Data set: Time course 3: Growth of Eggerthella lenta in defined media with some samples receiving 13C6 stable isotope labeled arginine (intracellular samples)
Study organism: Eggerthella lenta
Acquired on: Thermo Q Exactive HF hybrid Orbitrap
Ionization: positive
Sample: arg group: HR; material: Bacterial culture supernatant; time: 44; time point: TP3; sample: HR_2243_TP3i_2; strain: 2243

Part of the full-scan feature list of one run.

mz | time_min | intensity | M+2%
363.7902 | 4.89 | 4.8e4 | -
214.9775 | 4.90 | 1.0e5 | -
100.5101 | 4.90 | 5.1e4 | -
77.0390 | 4.90 | 6.6e5 | -
144.0810 | 4.90 | 1.4e5 | -
183.9850 | 4.90 | 1.1e5 | -
213.2077 | 4.90 | 8.6e4 | -
115.0949 | 4.90 | 4.8e4 | -
214.1089 | 4.91 | 3.6e5 | -
317.2800 | 4.91 | 7.1e4 | -
214.1370 | 4.91 | 6.2e4 | -
260.1512 | 4.91 | 5.2e4 | -
215.0350 | 4.91 | 4.8e4 | -
214.1495 | 4.92 | 3.2e5 | -
233.1220 | 4.92 | 5.4e4 | -
632.1923 | 4.92 | 4.3e4 | -
102.0915 | 4.93 | 5.3e5 | -
141.9525 | 4.93 | 2.3e5 | -
99.0918 | 4.93 | 1.0e5 | -
60.0575 | 4.93 | 8.2e4 | -
306.9019 | 4.94 | 7.3e4 | -
540.3312 | 4.94 | 6.4e4 | -
198.1745 | 4.95 | 8.4e4 | -
234.1153 | 4.95 | 7.2e4 | -
140.9667 | 4.95 | 6.2e4 | -
658.2076 | 4.95 | 5.3e4 | -
83.0856 | 4.96 | 5.8e5 | -
214.0287 | 4.96 | 1.9e5 | -
115.1231 | 4.96 | 1.6e5 | -
405.8247 | 4.96 | 8.5e4 | -
196.2216 | 4.96 | 7.3e4 | -
208.1699 | 4.96 | 5.3e4 | -
213.9740 | 4.96 | 5.0e4 | -
214.0501 | 4.96 | 4.9e4 | -
60.0446 | 4.97 | 6.4e5 | -
178.1441 | 4.97 | 3.3e5 | -
154.9904 | 4.97 | 2.5e5 | -
196.1794 | 4.97 | 2.0e5 | -
100.1159 | 4.97 | 1.4e5 | -
110.5217 | 4.97 | 1.1e5 | -
144.0657 | 4.97 | 9.0e4 | -
198.1959 | 4.97 | 8.6e4 | -
196.1876 | 4.97 | 8.1e4 | -
640.5963 | 4.97 | 7.8e4 | -
214.1271 | 4.97 | 7.6e4 | -
101.1092 | 4.97 | 6.8e4 | -
100.1304 | 4.97 | 6.0e4 | -
165.1138 | 4.97 | 5.6e4 | -
269.2229 | 4.97 | 5.5e4 | -
103.1312 | 4.97 | 5.5e4 | -
100.0935 | 4.97 | 5.2e4 | -
100.1183 | 4.97 | 4.7e4 | -
89.0420 | 4.98 | 7.2e5 | -
60.0576 | 4.98 | 1.1e5 | -
389.2543 | 4.98 | 8.9e4 | -
77.9989 | 4.98 | 8.6e4 | -
121.0762 | 4.98 | 8.1e4 | -
76.0394 | 4.98 | 7.7e4 | -
320.8842 | 4.98 | 5.1e4 | -
404.8165 | 4.98 | 4.3e4 | -
214.1156 | 4.99 | 1.5e5 | -
197.1682 | 4.99 | 9.3e4 | -
214.0328 | 5.00 | 3.5e5 | -
303.1741 | 5.00 | 1.3e5 | -
464.7233 | 5.00 | 9.0e4 | -
583.3776 | 5.00 | 6.6e4 | -
220.1704 | 5.00 | 4.9e4 | -
437.7969 | 5.00 | 4.8e4 | -
258.8861 | 5.00 | 4.7e4 | -
196.1791 | 5.00 | 2.0e5 | -
214.9721 | 5.00 | 1.6e5 | -
83.0605 | 5.00 | 1.4e5 | -
343.2959 | 5.00 | 1.2e5 | -
109.0225 | 5.00 | 6.9e4 | -
140.9667 | 5.00 | 5.7e4 | -
623.1864 | 5.00 | 5.5e4 | -
214.2094 | 5.00 | 5.1e4 | -
389.5885 | 5.00 | 4.9e4 | -
159.0268 | 5.00 | 4.9e4 | -
135.1210 | 5.00 | 4.4e4 | -
215.1053 | 5.01 | 1.0e5 | -
218.0913 | 5.01 | 5.9e4 | -
192.1601 | 5.02 | 4.4e4 | -
77.0390 | 5.03 | 6.7e5 | -
60.0810 | 5.03 | 1.8e5 | -
141.9908 | 5.03 | 7.6e4 | -
562.3440 | 5.03 | 6.8e4 | -
122.9641 | 5.03 | 5.1e4 | -
583.8790 | 5.03 | 5.0e4 | -
198.1770 | 5.04 | 2.8e5 | -
89.5069 | 5.04 | 2.8e5 | -
61.0109 | 5.04 | 1.9e5 | -
142.0039 | 5.04 | 1.6e5 | -
99.0139 | 5.04 | 1.6e5 | -
163.9907 | 5.04 | 1.5e5 | -
213.2129 | 5.04 | 1.5e5 | -
214.0605 | 5.04 | 9.8e4 | -
115.9643 | 5.04 | 7.0e4 | -
584.3570 | 5.04 | 7.0e4 | -
90.0415 | 5.04 | 5.8e4 | -
228.2322 | 5.04 | 5.6e4 | -
432.8228 | 5.04 | 5.5e4 | -
693.4295 | 5.04 | 4.7e4 | -
143.9593 | 5.05 | 4.7e5 | -
141.9526 | 5.05 | 2.0e5 | -
182.9766 | 5.05 | 1.9e5 | -
91.1133 | 5.05 | 1.7e5 | -
182.9772 | 5.05 | 1.5e5 | -
214.0534 | 5.05 | 6.4e4 | -
141.9291 | 5.05 | 6.1e4 | -
231.1029 | 5.05 | 5.6e4 | -
338.0518 | 5.05 | 5.5e4 | -
183.0320 | 5.05 | 5.0e4 | -
128.0821 | 5.05 | 4.7e4 | -
196.0487 | 5.05 | 4.5e4 | -
92.1104 | 5.05 | 4.4e4 | -
214.1123 | 5.06 | 2.5e5 | -
214.0638 | 5.06 | 1.6e5 | -
218.1748 | 5.06 | 9.5e4 | -
334.2229 | 5.07 | 7.1e5 | -
125.0905 | 5.07 | 7.0e4 | -
134.1112 | 5.08 | 6.3e5 | -
130.0977 | 5.08 | 1.1e5 | -
214.1225 | 5.08 | 8.9e4 | -
110.5219 | 5.08 | 8.3e4 | -
102.0849 | 5.08 | 8.1e4 | -
215.1029 | 5.09 | 7.4e4 | -
97.5145 | 5.11 | 1.5e5 | -
215.1052 | 5.11 | 1.0e5 | -
140.9667 | 5.11 | 6.7e4 | -
300.8975 | 5.11 | 4.9e4 | -
183.0020 | 5.11 | 4.3e4 | -
98.0137 | 5.14 | 8.7e4 | -
60.0446 | 5.15 | 6.8e5 | -
73.0762 | 5.15 | 2.6e5 | -
198.1954 | 5.15 | 8.4e4 | -
93.0739 | 5.15 | 7.5e4 | -
196.1836 | 5.16 | 1.1e5 | -
196.1524 | 5.16 | 8.1e4 | -
74.0940 | 5.16 | 7.8e4 | -
184.5400 | 5.16 | 7.3e4 | -
158.0195 | 5.16 | 5.2e4 | -
214.0704 | 5.16 | 3.5e5 | -
99.0137 | 5.16 | 1.2e5 | -
214.1364 | 5.16 | 5.8e4 | -
650.3965 | 5.17 | 5.1e4 | -
137.0003 | 5.18 | 1.3e5 | -
133.0319 | 5.18 | 5.1e4 | -
101.0962 | 5.19 | 8.3e4 | -
196.2196 | 5.20 | 7.2e4 | -
277.8604 | 5.20 | 6.1e4 | -
214.0490 | 5.20 | 5.7e4 | -
306.9020 | 5.20 | 5.4e4 | -
434.8219 | 5.20 | 4.3e4 | -
73.0649 | 5.21 | 4.0e5 | -
100.9321 | 5.21 | 2.2e5 | -
196.1800 | 5.21 | 1.9e5 | -
628.3830 | 5.21 | 6.8e4 | -
99.0918 | 5.21 | 5.4e4 | -
154.9670 | 5.21 | 4.5e4 | -
218.1536 | 5.21 | 4.4e4 | -
214.1088 | 5.23 | 3.1e5 | -
182.1655 | 5.23 | 1.1e5 | -
213.1970 | 5.23 | 8.4e4 | -
672.4093 | 5.23 | 4.3e4 | -
214.0672 | 5.23 | 2.5e5 | -
102.0914 | 5.23 | 2.2e5 | -
129.1024 | 5.23 | 1.0e5 | -
146.0272 | 5.23 | 9.9e4 | -
280.1181 | 5.23 | 6.6e4 | -
224.9885 | 5.23 | 4.8e4 | -
141.9525 | 5.24 | 1.6e5 | -
86.0602 | 5.26 | 1.7e5 | -
145.0974 | 5.26 | 9.6e4 | -
198.1963 | 5.26 | 8.5e4 | -
209.0923 | 5.26 | 6.7e4 | -
260.1511 | 5.26 | 5.2e4 | -
694.4223 | 5.26 | 4.6e4 | -
132.0657 | 5.26 | 4.5e4 | -
197.1678 | 5.27 | 1.0e5 | -
97.0762 | 5.27 | 8.6e4 | -
198.1742 | 5.27 | 7.3e4 | -
126.1027 | 5.27 | 5.0e4 | -
159.1494 | 5.27 | 4.9e4 | -
320.2072 | 5.28 | 2.6e5 | -
214.2108 | 5.28 | 5.6e4 | -
244.8669 | 5.28 | 5.6e4 | -
214.1328 | 5.29 | 5.7e4 | -
276.1270 | 5.29 | 5.3e4 | -
131.1181 | 5.30 | 3.3e5 | -
214.1123 | 5.30 | 2.4e5 | -
142.0039 | 5.30 | 1.9e5 | -
99.0138 | 5.30 | 1.2e5 | -
214.0637 | 5.30 | 1.1e5 | -
197.1680 | 5.30 | 7.6e4 | -
141.1025 | 5.30 | 4.5e4 | -
115.0868 | 5.31 | 3.7e5 | -
148.0970 | 5.31 | 1.5e5 | -
106.0500 | 5.31 | 5.1e4 | -
158.0351 | 5.31 | 4.5e4 | -
